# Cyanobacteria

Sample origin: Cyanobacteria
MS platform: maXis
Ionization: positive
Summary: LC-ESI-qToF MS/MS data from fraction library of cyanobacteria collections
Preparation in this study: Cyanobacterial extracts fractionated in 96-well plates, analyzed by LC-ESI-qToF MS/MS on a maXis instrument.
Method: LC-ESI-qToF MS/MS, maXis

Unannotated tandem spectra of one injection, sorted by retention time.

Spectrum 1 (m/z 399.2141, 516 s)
peak	mz	int
1	399.211	100
2	156.140	5
3	396.413	3
4	315.203	3
5	325.187	2
6	152.151	2
7	200.931	2
8	359.219	2
9	96.036	2
10	300.139	2
11	105.065	2
12	150.125	2
13	310.069	2
14	371.220	2
15	313.242	2
16	396.264	2
17	397.264	2
18	115.053	2
19	287.165	2
20	173.043	2
21	191.092	2
22	319.994	2

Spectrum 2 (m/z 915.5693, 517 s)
peak	mz	int
1	915.561	100
2	269.146	62
3	396.246	59
4	573.370	54
5	488.886	45
6	913.523	44
7	372.914	43
8	513.551	42
9	475.267	40
10	177.087	39
11	513.344	39
12	843.184	39
13	203.117	39
14	377.194	39
15	399.216	39
16	267.165	38
17	408.018	38
18	674.337	37
19	295.134	36
20	229.124	35
21	366.893	35
22	410.127	35

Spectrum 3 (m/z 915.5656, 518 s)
peak	mz	int
1	915.576	100
2	789.995	45
3	913.524	40
4	847.645	33
5	243.139	30
6	277.181	28
7	349.186	28
8	405.201	28
9	448.246	28
10	469.343	28
11	749.721	28
12	508.275	27
13	646.797	27
14	717.439	27
15	677.976	27
16	121.101	26
17	387.259	26
18	447.238	26
19	633.847	25
20	217.131	25
21	288.925	25
22	295.141	25

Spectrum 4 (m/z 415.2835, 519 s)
peak	mz	int
1	327.193	100
2	415.282	76
3	328.195	33
4	397.268	31
5	286.191	24
6	245.152	21
7	344.199	19
8	398.272	19
9	347.263	15
10	399.277	14
11	285.181	14
12	413.270	13
13	246.153	13
14	371.169	13
15	297.183	11
16	193.113	11
17	252.862	10
18	315.185	9
19	384.203	9
20	221.090	9
21	287.193	9
22	163.071	9

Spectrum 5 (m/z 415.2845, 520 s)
peak	mz	int
1	415.282	100
2	286.189	90
3	327.193	62
4	245.148	32
5	397.266	23
6	287.192	21
7	303.191	19
8	413.279	14
9	315.188	13
10	328.197	13
11	249.148	13
12	413.325	11
13	135.081	11
14	246.158	11
15	209.114	11
16	398.269	10
17	198.098	9
18	371.171	9
19	206.127	9
20	347.251	9
21	232.139	8
22	243.138	8

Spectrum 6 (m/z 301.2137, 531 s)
peak	mz	int
1	301.212	100
2	258.252	28
3	240.241	16
4	257.249	12
5	276.262	12
6	259.254	7
7	241.241	5
8	185.153	4
9	221.158	4
10	127.151	4
11	151.149	4
12	201.188	4
13	239.234	4
14	275.261	4
15	239.261	4
16	299.155	4
17	213.167	4
18	166.166	4
19	242.284	4
20	257.290	4
21	104.084	4
22	299.203	4

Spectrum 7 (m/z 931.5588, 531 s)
peak	mz	int
1	931.549	100
2	295.129	23
3	363.186	17
4	329.171	13
5	463.242	11
6	929.518	10
7	161.058	8
8	229.120	8
9	341.203	7
10	425.269	7
11	219.097	7
12	327.190	7
13	395.179	7
14	259.130	7
15	531.314	7
16	563.286	7
17	545.327	7
18	317.178	6
19	227.128	6
20	351.186	6
21	440.248	6
22	455.352	5

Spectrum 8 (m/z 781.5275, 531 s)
peak	mz	int
1	781.519	100
2	779.502	31
3	177.094	16
4	397.280	14
5	369.244	13
6	545.303	12
7	243.140	12
8	327.192	11
9	365.264	11
10	229.115	10
11	301.214	10
12	177.078	10
13	413.258	9
14	277.146	9
15	298.192	9
16	133.102	8
17	368.232	8
18	401.271	8
19	351.171	8
20	413.313	8
21	421.305	8
22	446.289	8

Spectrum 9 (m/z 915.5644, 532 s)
peak	mz	int
1	915.556	100
2	913.531	13
3	553.256	11
4	313.178	11
5	245.117	10
6	291.155	10
7	845.527	10
8	515.315	9
9	549.339	9
10	522.599	8
11	229.124	8
12	261.108	8
13	135.049	8
14	378.167	8
15	343.192	8
16	369.193	8
17	161.056	7
18	193.086	7
19	329.173	7
20	212.074	7
21	340.227	7
22	345.208	7

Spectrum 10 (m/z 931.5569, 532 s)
peak	mz	int
1	931.552	100
2	191.106	8
3	295.128	8
4	229.121	7
5	397.248	6
6	317.164	6
7	259.170	6
8	445.226	6
9	463.238	6
10	563.311	6
11	189.084	6
12	242.157	6
13	395.182	5
14	928.518	5
15	596.399	5
16	243.135	5
17	373.272	5
18	411.211	5
19	377.203	4
20	927.490	4
21	347.197	4
22	272.189	4

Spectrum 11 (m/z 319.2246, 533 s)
peak	mz	int
1	319.224	100
2	313.203	21
3	149.140	11
4	305.247	10
5	305.716	10
6	317.207	10
7	312.679	9
8	188.988	9
9	279.233	9
10	296.178	9
11	251.924	9
12	257.238	9
13	258.252	9
14	303.251	9
15	314.226	9
16	177.090	9
17	223.148	9
18	262.074	9
19	302.219	9
20	131.090	8
21	297.196	8
22	207.179	8

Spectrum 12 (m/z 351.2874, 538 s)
peak	mz	int
1	351.287	100
2	303.265	44
3	302.255	26
4	304.270	22
5	349.180	18
6	100.075	12
7	189.130	10
8	349.260	10
9	107.086	8
10	293.279	8
11	68.996	8
12	348.256	8
13	302.296	8
14	311.327	8
15	114.093	7
16	310.741	7
17	282.308	7
18	282.911	7
19	154.122	7
20	226.950	7
21	135.115	7
22	137.060	7

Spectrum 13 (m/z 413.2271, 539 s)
peak	mz	int
1	413.226	100
2	287.154	11
3	259.132	7
4	181.008	6
5	142.098	6
6	397.871	6
7	319.241	6
8	383.246	6
9	210.103	5
10	215.140	5
11	397.196	5
12	141.955	5
13	396.289	5
14	309.291	5
15	356.951	5
16	130.969	5
17	177.160	5
18	179.138	5
19	214.128	5
20	236.904	5
21	246.075	5
22	110.103	5

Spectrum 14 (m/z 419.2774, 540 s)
peak	mz	int
1	419.277	100
2	176.964	8
3	362.180	7
4	357.229	6
5	417.344	6
6	356.259	6
7	373.260	6
8	195.113	6
9	135.054	5
10	176.062	5
11	129.974	5
12	313.215	5
13	417.277	5
14	374.269	5
15	312.930	5
16	383.262	5

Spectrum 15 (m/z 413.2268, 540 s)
peak	mz	int
1	413.226	100
2	301.210	10
3	361.302	9
4	195.219	8
5	260.072	7
6	49.018	7
7	397.224	7
8	367.254	7
9	246.163	7
10	354.253	7
11	371.169	7
12	199.153	6
13	282.850	6
14	264.827	6
15	182.083	5
16	343.201	5
17	359.240	5
18	339.774	5
19	391.215	5

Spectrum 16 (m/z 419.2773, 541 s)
peak	mz	int
1	419.274	100
2	155.079	13
3	385.176	10
4	147.927	9
5	391.183	9
6	264.193	9
7	376.208	9
8	233.154	8
9	327.821	8
10	370.885	8
11	382.183	8
12	270.197	8
13	139.009	7
14	321.867	7
15	135.052	7
16	398.180	6

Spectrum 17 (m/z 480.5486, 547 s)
peak	mz	int
1	480.549	100
2	233.139	5
3	439.138	5
4	321.913	5
5	478.285	5
6	214.151	4
7	276.942	4
8	379.182	4
9	478.786	4
10	235.131	4
11	137.167	4
12	283.265	4
13	416.801	4
14	193.106	4
15	203.181	4
16	273.211	4
17	288.920	4
18	371.161	4
19	440.835	4
20	442.294	4
21	129.063	3
22	417.236	3

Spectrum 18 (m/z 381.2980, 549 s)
peak	mz	int
1	381.298	100
2	109.101	6
3	350.703	5
4	295.259	5
5	313.207	5
6	363.348	5
7	275.192	4
8	159.123	4
9	346.183	4
10	168.096	4
11	286.304	4
12	235.122	4
13	362.294	4
14	211.863	4
15	110.105	4
16	127.111	4
17	145.938	4
18	283.879	4
19	287.157	4
20	150.099	3
21	242.923	3
22	314.208	3

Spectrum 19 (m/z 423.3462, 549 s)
peak	mz	int
1	423.346	100
2	288.914	13
3	357.018	9
4	357.157	8
5	185.138	8
6	296.203	7
7	347.209	7
8	162.047	6
9	203.144	6
10	227.961	6
11	341.199	6
12	421.226	6
13	215.029	6
14	336.207	6
15	158.102	6
16	285.813	6
17	313.197	6
18	355.017	6
19	355.246	6
20	421.339	6

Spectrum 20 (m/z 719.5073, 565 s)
peak	mz	int
1	719.506	100
2	387.320	23
3	193.082	19
4	161.056	13
5	293.139	13
6	717.446	11
7	289.126	11
8	556.403	10
9	336.247	10
10	372.307	9
11	387.246	9
12	527.422	9
13	523.421	8
14	327.164	8
15	162.054	8
16	327.193	7
17	226.965	7
18	262.120	7
19	440.412	7
20	403.306	7
21	165.055	7
22	175.133	7

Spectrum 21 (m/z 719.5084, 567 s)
peak	mz	int
1	719.506	100
2	261.113	20
3	487.376	19
4	587.461	16
5	193.083	14
6	161.055	13
7	381.193	13
8	231.135	9
9	242.932	9
10	267.121	8
11	217.076	8
12	359.812	7
13	421.440	7
14	515.891	7
15	587.430	7
16	716.957	7
17	271.162	7
18	191.114	7
19	343.138	7
20	443.336	7
21	446.888	7
22	474.818	7

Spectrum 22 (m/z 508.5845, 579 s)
peak	mz	int
1	508.580	100
2	443.866	13
3	382.892	10
4	224.138	10
5	169.102	9
6	225.176	9
7	506.548	8
8	156.135	8
9	466.123	8
10	425.143	8
11	481.351	8
12	506.513	8
13	472.754	8
14	506.264	8
15	408.777	7
16	304.783	7
17	306.894	7
18	505.863	7
19	343.119	6
20	505.349	5

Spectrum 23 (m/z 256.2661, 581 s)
peak	mz	int
1	256.263	100
2	211.199	9
3	229.216	7
4	233.047	5
5	188.985	4
6	192.922	4
7	217.891	4
8	237.190	4
9	165.166	4
10	238.252	4
11	254.072	4
12	190.165	4
13	226.181	3
14	239.260	3
15	241.271	3
16	110.105	3
17	177.166	3
18	214.121	3
19	191.992	3
20	193.152	3
21	95.086	3
22	98.108	3

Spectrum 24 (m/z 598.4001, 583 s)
peak	mz	int
1	598.396	100
2	596.422	27
3	232.139	13
4	595.916	13
5	596.608	13
6	526.332	10
7	596.361	8
8	500.414	8
9	530.307	8
10	270.284	8
11	431.862	8
12	583.871	8
13	111.115	7
14	226.949	7
15	264.178	7
16	512.860	7
17	595.609	7
18	121.063	7
19	524.731	7
20	327.865	7
21	223.097	6
22	472.899	6

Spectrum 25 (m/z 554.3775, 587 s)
peak	mz	int
1	554.369	100
2	190.072	10
3	132.994	10
4	158.965	10
5	551.623	10
6	136.087	10
7	551.360	10
8	155.073	9
9	448.308	9
10	492.968	9
11	265.165	9
12	233.074	8
13	485.358	8
14	295.134	8
15	498.910	8
16	552.409	8
17	421.361	8
18	271.312	8
19	333.190	8
20	550.997	8
21	177.116	7
22	235.150	7

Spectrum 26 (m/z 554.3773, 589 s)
peak	mz	int
1	554.371	100
2	551.354	12
3	551.640	9
4	552.337	8
5	472.895	7
6	528.509	6
7	550.621	6
8	531.365	6
9	552.016	6
10	75.961	6
11	298.920	6
12	544.881	6
13	551.878	6
14	552.408	5
15	206.895	5
16	214.153	5
17	446.826	5
18	175.096	5
19	283.260	5
20	518.354	5
21	538.480	5
22	279.159	5

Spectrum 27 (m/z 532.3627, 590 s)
peak	mz	int
1	532.355	100
2	226.950	21
3	530.524	13
4	199.095	12
5	530.385	12
6	529.816	11
7	117.098	11
8	158.969	9
9	530.854	9
10	378.149	8
11	529.871	8
12	173.155	8
13	415.244	8
14	469.795	8
15	503.315	8
16	525.300	8
17	336.245	7
18	388.245	7
19	523.277	7
20	475.240	7
21	399.115	7
22	521.365	7

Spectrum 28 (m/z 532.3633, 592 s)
peak	mz	int
1	532.360	100
2	465.217	19
3	521.372	14
4	329.248	13
5	325.279	12
6	363.796	12
7	415.317	11
8	140.142	10
9	466.226	10
10	286.285	9
11	333.961	9
12	529.308	9
13	394.303	8
14	529.413	8
15	184.949	8
16	522.367	8
17	339.188	8
18	393.296	8
19	107.081	7
20	183.022	7
21	325.147	7
22	529.377	6

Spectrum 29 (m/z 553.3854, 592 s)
peak	mz	int
1	553.381	100
2	550.622	32
3	551.625	30
4	551.328	19
5	550.362	14
6	285.061	12
7	259.147	10
8	173.137	9
9	536.999	9
10	175.014	9
11	545.067	9
12	549.680	9
13	548.953	9
14	492.530	8
15	256.967	8
16	498.279	8
17	519.234	8
18	550.432	8
19	168.939	8
20	124.970	7
21	216.925	7
22	550.315	7

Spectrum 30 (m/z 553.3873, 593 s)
peak	mz	int
1	551.326	100
2	550.624	56
3	215.153	24
4	488.176	22
5	551.634	21
6	227.962	20
7	397.204	20
8	551.527	20
9	226.950	19
10	270.277	19
11	511.396	19
12	462.512	17
13	220.935	16
14	257.886	16
15	464.521	16
16	551.598	16
17	284.916	16
18	267.116	15
19	550.543	15
20	551.039	13
